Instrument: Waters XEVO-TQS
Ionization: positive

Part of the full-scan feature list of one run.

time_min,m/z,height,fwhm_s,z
6.78,520.101,1.3e8,12,-
6.78,520.037,1.3e8,12,-
6.78,519.973,1.3e8,12,-
6.78,519.909,1.3e8,12,-
6.78,519.845,1.3e8,12,-
6.78,519.781,1.3e8,12,-
6.81,759.729,1.3e8,179,-
6.81,759.793,1.3e8,177,-
6.85,759.857,1.3e8,175,-
6.88,144.824,1.3e8,69,-
6.88,144.952,1.3e8,194,-
6.92,760.049,1.3e8,175,-
6.92,760.113,1.3e8,175,-
6.92,760.177,1.3e8,175,-
6.92,759.985,1.3e8,177,-
6.92,759.921,1.3e8,173,-
6.98,497.053,1.3e8,14,-
6.98,496.989,1.3e8,14,-
6.98,496.925,1.3e8,16,-
7.56,785.272,1.3e8,141,-
7.60,716.004,1.3e8,80,-
7.60,360.422,1.3e8,104,-
7.60,359.526,1.3e8,102,-
7.60,830.469,1.3e8,61,-
7.60,785.400,1.3e8,139,-
7.60,785.336,1.3e8,139,-
7.63,761.201,1.3e8,155,-
7.63,761.393,1.3e8,88,-
7.63,716.900,1.3e8,82,-
7.63,830.533,1.3e8,61,-
7.63,785.464,1.3e8,139,-
7.63,785.208,1.3e8,141,-
7.66,761.522,1.3e8,88,-
7.66,783.992,1.3e8,141,-
7.70,780.919,1.3e8,84,-
7.70,780.023,1.3e8,88,-
7.70,780.087,1.3e8,90,-
7.70,716.772,1.3e8,75,-
7.70,716.836,1.3e8,80,-
7.70,716.964,1.3e8,77,-
7.70,717.093,1.3e8,73,-
7.70,717.156,1.3e8,73,-
7.70,717.220,1.3e8,53,-
7.70,717.285,1.3e8,49,-
7.70,717.413,1.3e8,45,-
7.70,806.334,1.3e8,106,-
7.70,806.398,1.3e8,106,-
7.70,806.462,1.3e8,108,-
7.70,806.590,1.3e8,102,-
7.70,808.191,1.3e8,116,-
7.70,808.255,1.3e8,122,-
7.70,808.319,1.3e8,122,-
7.70,808.383,1.3e8,122,-
7.70,808.447,1.3e8,122,-
7.70,808.511,1.3e8,118,-
7.70,808.575,1.3e8,116,-
7.70,808.127,1.3e8,114,-
7.70,806.142,1.3e8,104,-
7.70,806.270,1.3e8,106,-
7.70,830.597,1.3e8,59,-
7.70,830.661,1.3e8,59,-
7.70,830.277,1.3e8,59,-
7.70,830.149,1.3e8,59,-
7.70,830.213,1.3e8,61,-
7.70,785.528,1.3e8,137,-
7.70,785.592,1.3e8,135,-
7.70,785.656,1.3e8,131,-
7.70,785.720,1.3e8,128,-
7.73,830.085,1.3e8,59,-
7.77,757.808,1.3e8,108,-
7.77,715.940,1.3e8,80,-
7.77,806.526,1.3e8,104,-
7.80,761.714,1.3e8,71,-
7.80,761.522,1.3e8,88,-
7.80,781.111,1.3e8,77,-
7.80,781.175,1.3e8,77,-
7.80,783.928,1.3e8,133,-
7.80,717.477,1.3e8,45,-
7.80,806.718,1.3e8,96,-
7.80,806.654,1.3e8,102,-
7.80,806.078,1.3e8,102,-
7.80,806.206,1.3e8,110,-
7.80,786.233,1.3e8,131,-
7.83,780.855,1.3e8,77,-
7.83,780.919,1.3e8,84,-
7.83,780.983,1.3e8,80,-
7.83,781.047,1.3e8,77,-
7.83,781.239,1.3e8,80,-
7.83,782.199,1.3e8,131,-
7.83,782.327,1.3e8,133,-
7.83,717.349,1.3e8,47,-
7.83,806.782,1.3e8,94,-
7.83,806.846,1.3e8,88,-
7.83,806.910,1.3e8,86,-
7.83,806.974,1.3e8,88,-
7.83,807.103,1.3e8,86,-
7.83,806.014,1.3e8,96,-
7.83,786.361,1.3e8,131,-
7.83,786.425,1.3e8,128,-
7.83,786.489,1.3e8,128,-
7.83,785.977,1.3e8,128,-
7.83,786.040,1.3e8,131,-
7.83,786.104,1.3e8,131,-
7.83,786.169,1.3e8,133,-
7.83,786.297,1.3e8,131,-
7.83,786.553,1.3e8,128,-
7.83,785.784,1.3e8,124,-
7.83,785.848,1.3e8,124,-
7.87,781.367,1.3e8,77,-
7.87,361.447,1.3e8,102,-
7.87,807.038,1.3e8,86,-
7.87,807.166,1.3e8,88,-
7.87,807.230,1.3e8,86,-
7.87,807.295,1.3e8,86,-
7.87,807.359,1.3e8,86,-
7.87,807.423,1.3e8,86,-
7.87,808.191,1.3e8,116,-
7.87,805.950,1.3e8,88,-
7.87,786.617,1.3e8,128,-
7.87,785.912,1.3e8,128,-
7.90,782.071,1.3e8,131,-
7.90,782.135,1.3e8,128,-
7.90,782.456,1.3e8,135,-
7.90,359.526,1.3e8,102,-
7.90,834.438,1.3e8,86,-
7.90,810.303,1.3e8,110,-
7.90,810.623,1.3e8,110,-
7.94,757.808,1.3e8,108,-
7.94,781.303,1.3e8,75,-
7.94,781.431,1.3e8,75,-
7.94,781.495,1.3e8,67,-
7.94,782.263,1.3e8,133,-
7.94,782.391,1.3e8,135,-
7.94,807.487,1.3e8,84,-
7.94,807.551,1.3e8,82,-
7.94,808.063,1.3e8,114,-
7.94,808.127,1.3e8,114,-
7.94,808.319,1.3e8,122,-
7.94,834.246,1.3e8,84,-
7.94,834.310,1.3e8,86,-
7.94,834.374,1.3e8,84,-
7.94,834.502,1.3e8,86,-
7.94,834.566,1.3e8,84,-
7.94,834.630,1.3e8,82,-
7.94,810.239,1.3e8,110,-
7.94,810.367,1.3e8,110,-
7.94,810.495,1.3e8,110,-
7.94,810.559,1.3e8,110,-
7.94,810.431,1.3e8,110,-
7.94,786.681,1.3e8,126,-
7.94,786.745,1.3e8,120,-
7.97,781.559,1.3e8,67,-
7.97,807.615,1.3e8,80,-
7.97,810.687,1.3e8,108,-
8.14,835.270,1.3e8,73,-
8.21,738.411,1.3e8,10,-
8.21,738.475,1.3e8,10,-
8.21,835.782,1.3e8,51,-
8.21,835.847,1.3e8,49,-
8.21,835.911,1.3e8,49,-
8.21,836.039,1.3e8,51,-
8.21,836.167,1.3e8,57,-
8.24,836.103,1.3e8,53,-
8.24,836.231,1.3e8,57,-
8.24,836.295,1.3e8,57,-
8.28,783.480,1.3e8,94,-
8.28,783.544,1.3e8,86,-
8.28,783.608,1.3e8,82,-
8.28,783.672,1.3e8,82,-
8.28,783.736,1.3e8,86,-
8.28,783.800,1.3e8,98,-
8.28,808.511,1.3e8,118,-
8.28,836.359,1.3e8,55,-
8.28,836.423,1.3e8,53,-
8.28,836.487,1.3e8,53,-
8.28,836.551,1.3e8,51,-
8.28,836.615,1.3e8,47,-
8.28,836.743,1.3e8,43,-
8.28,787.001,1.3e8,110,-
8.28,786.937,1.3e8,112,-
8.28,788.665,1.3e8,59,-
8.28,788.473,1.3e8,67,-
8.28,788.281,1.3e8,69,-
8.31,808.575,1.3e8,116,-
8.31,808.639,1.3e8,112,-
8.31,836.679,1.3e8,47,-
8.31,836.807,1.3e8,41,-
8.38,809.023,1.3e8,92,-
8.38,832.710,1.3e8,37,-
8.38,832.069,1.3e8,37,-
8.38,832.134,1.3e8,73,-
8.38,832.198,1.3e8,75,-
8.38,832.262,1.3e8,73,-
8.38,832.326,1.3e8,75,-
8.38,832.390,1.3e8,75,-
8.38,832.454,1.3e8,73,-
8.38,832.518,1.3e8,71,-
8.38,832.582,1.3e8,53,-
8.38,832.646,1.3e8,49,-
8.45,792.442,1.3e8,51,-
